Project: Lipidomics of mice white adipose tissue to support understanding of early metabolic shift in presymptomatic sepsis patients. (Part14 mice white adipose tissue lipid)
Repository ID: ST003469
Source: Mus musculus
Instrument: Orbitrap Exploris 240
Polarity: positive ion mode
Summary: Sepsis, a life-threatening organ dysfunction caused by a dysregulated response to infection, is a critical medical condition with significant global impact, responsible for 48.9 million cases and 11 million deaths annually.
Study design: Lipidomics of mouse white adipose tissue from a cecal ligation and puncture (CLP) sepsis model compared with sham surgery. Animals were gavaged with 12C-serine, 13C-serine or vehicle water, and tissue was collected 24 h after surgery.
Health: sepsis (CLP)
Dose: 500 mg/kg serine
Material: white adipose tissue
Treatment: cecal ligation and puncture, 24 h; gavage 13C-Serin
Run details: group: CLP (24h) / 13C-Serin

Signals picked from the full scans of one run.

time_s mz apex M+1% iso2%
103 486.415 1.9e6 33 4
103 413.326 7.2e5 30 -
105 345.279 1.2e6 28 -
105 462.313 2.2e6 29 -
105 434.282 9.4e5 27 -
105 389.224 9.1e5 26 -
108 428.301 8.0e5 27 -
109 562.387 1.3e6 35 -
110 382.368 3.1e6 27 3
110 358.368 1.7e6 25 2
111 300.290 2.5e6 20 -
113 523.097 7.3e5 49 33
116 427.303 1.3e6 27 -
116 380.331 8.9e5 33 -
116 387.310 8.1e5 25 -
117 454.389 1.1e6 28 -
118 326.305 9.1e5 - -
120 490.317 1.3e6 - -
120 472.399 1.2e6 - -
120 511.245 6.4e5 - -
120 550.386 7.7e5 - -
121 596.223 6.0e6 56 38
121 575.105 5.9e6 47 37
121 559.131 4.2e6 48 24
121 298.347 3.4e6 20 -
121 445.120 3.2e6 35 24
121 297.082 2.8e6 17 16
121 225.043 2.6e6 - -
121 375.095 2.0e6 19 -
121 281.052 1.2e6 30 -
121 224.063 1.1e6 - -
121 503.108 8.0e5 - -
121 248.059 8.0e5 - -
121 227.022 7.5e5 - -
121 268.978 6.5e5 - -
122 482.324 6.1e6 30 8
122 299.062 2.2e6 18 -
122 568.192 2.0e6 - -
122 315.093 1.9e6 14 -
122 569.192 1.3e6 51 -
122 225.060 1.0e6 - -
122 581.188 7.0e5 - -
122 202.078 5.3e6 11 -
122 417.336 1.5e6 31 -
122 203.086 1.1e6 - -
123 546.400 3.8e6 29 -
123 560.416 1.3e6 40 -
124 574.431 5.8e6 30 8
124 523.324 3.1e6 26 8
124 539.298 1.1e6 43 -
124 442.316 8.9e5 - -
124 501.342 6.9e5 - -
124 284.331 5.9e6 22 2
126 270.316 7.7e5 - -
126 502.410 6.9e5 32 -
126 492.405 8.6e5 36 -
126 548.467 7.7e5 32 -
128 472.363 5.2e6 32 5
128 500.395 4.0e6 31 -
128 201.112 3.8e6 11 -
128 477.319 3.0e6 29 -
128 514.411 1.6e6 31 -
128 493.293 1.1e6 30 -
129 743.640 7.2e5 25 -
130 327.289 3.6e6 24 3
130 714.605 1.4e6 49 11
130 707.503 3.3e6 44 14
130 466.316 1.5e6 29 -
130 693.536 1.3e6 - -
131 745.514 6.2e6 44 11
131 415.237 3.9e6 22 4
131 685.578 2.8e6 - -
131 515.396 2.4e6 65 -
131 713.512 1.9e6 40 8
131 714.473 1.5e6 53 14
131 685.521 9.6e5 23 -
131 479.335 8.7e5 35 -
131 706.507 8.1e5 - -
132 313.274 1.8e6 20 -
132 331.284 1.2e6 21 -
132 735.486 8.3e5 37 38
132 683.544 8.1e5 28 -
132 474.379 7.1e5 29 -
132 532.340 2.0e6 32 9
133 690.533 3.1e6 - -
133 480.381 7.7e5 24 -
133 472.363 5.9e6 32 -
133 201.112 3.9e6 12 -
134 528.426 3.5e6 29 -
134 500.395 1.6e6 30 -
134 742.636 1.0e6 - -
134 408.308 7.3e5 27 -
134 514.411 6.6e5 30 -
135 355.070 1.8e6 29 17
135 228.196 1.3e6 14 -
135 431.384 1.2e6 31 -
135 459.415 8.4e5 33 -
137 540.124 6.4e5 52 33
141 424.415 2.7e6 28 5
143 466.426 8.9e5 32 5
144 694.445 9.0e5 41 12
145 225.185 1.1e6 18 -
146 690.141 7.6e5 63 45
146 447.099 7.0e5 36 21
147 429.089 1.6e6 39 23
147 431.384 8.1e5 26 -
147 228.196 7.9e5 16 -
147 459.416 7.8e5 30 -
148 484.436 1.9e6 32 -
153 421.195 1.4e6 26 4
155 534.355 3.7e6 32 6
157 547.402 1.1e6 36 10
157 447.099 6.9e5 35 23
158 442.389 1.1e6 28 -
159 419.313 1.1e6 25 -
161 410.399 1.6e6 30 4
163 328.321 1.5e6 21 2
163 459.383 9.6e5 36 6
165 456.405 4.4e6 30 5
165 530.376 2.3e6 36 6
165 457.287 1.5e6 31 5
165 297.279 7.0e5 22 -
165 431.388 7.4e5 31 -
166 658.444 8.7e5 41 11
167 522.452 4.5e6 37 8
167 255.195 4.7e6 16 -
167 550.483 3.8e6 38 8
167 237.185 1.8e6 16 -
167 536.468 1.3e6 39 10
167 515.350 1.1e6 35 8
167 494.421 9.7e5 29 -
169 421.195 8.3e5 31 -
173 295.300 1.2e6 26 -
175 562.402 7.1e5 - -
176 649.124 5.8e6 60 43
176 225.061 3.4e6 - -
176 389.112 3.0e6 34 22
176 633.150 2.8e6 61 38
176 241.074 1.9e6 - -
176 642.210 1.6e6 60 52
176 684.258 1.2e6 - -
176 597.154 1.1e6 - -
176 685.258 1.0e6 46 -
177 224.062 4.4e6 - -
177 203.086 1.8e6 - -
177 225.043 1.7e6 - -
177 429.089 1.1e6 - -
177 299.062 1.1e6 - -
177 655.205 9.6e5 - -
177 207.033 8.0e5 - -
177 268.978 7.8e5 - -
177 297.083 1.2e6 - -
181 477.355 7.4e5 25 -
181 456.368 7.3e5 25 -
181 425.324 6.6e5 24 -
182 433.329 8.8e5 28 -
182 742.637 6.9e5 - -
182 516.389 6.8e5 32 -
183 747.592 4.4e6 44 11
183 515.329 3.9e6 34 5
183 588.418 3.0e6 40 8
183 443.268 1.3e6 21 -
183 763.566 1.3e6 46 14
183 746.596 9.7e5 - -
183 211.206 9.9e5 17 -
183 214.918 7.2e5 - -
183 537.310 6.7e5 32 -
184 548.371 2.3e6 31 7
187 319.263 1.5e6 24 -
188 487.376 5.7e6 30 5
189 447.383 4.0e6 32 5
189 560.371 3.3e6 32 -
189 482.421 1.2e6 29 -
189 684.460 1.2e6 36 -
189 355.321 1.1e6 28 -
189 517.346 7.4e5 27 -
190 557.443 4.0e6 62 -
190 739.606 3.3e6 43 -
190 769.574 2.6e6 44 -
190 741.640 2.6e6 - -
190 770.535 2.0e6 53 15
190 791.548 1.1e6 42 39
190 818.566 1.1e6 50 -
190 741.582 9.6e5 48 19
190 397.272 9.0e5 27 -
190 762.569 6.7e5 - -
190 371.240 6.6e5 - -
190 443.268 3.3e6 25 4
190 763.565 3.1e6 48 14
190 746.595 2.7e6 - -
190 359.316 2.2e6 28 -
190 341.305 1.8e6 21 -
190 736.598 1.3e6 100 -
190 487.340 1.0e6 31 -
190 503.330 7.4e5 32 -
190 482.386 6.5e5 27 25
192 229.180 5.0e6 13 -
192 477.355 3.2e6 31 -
192 479.371 2.1e6 29 -
192 423.347 1.1e6 25 -
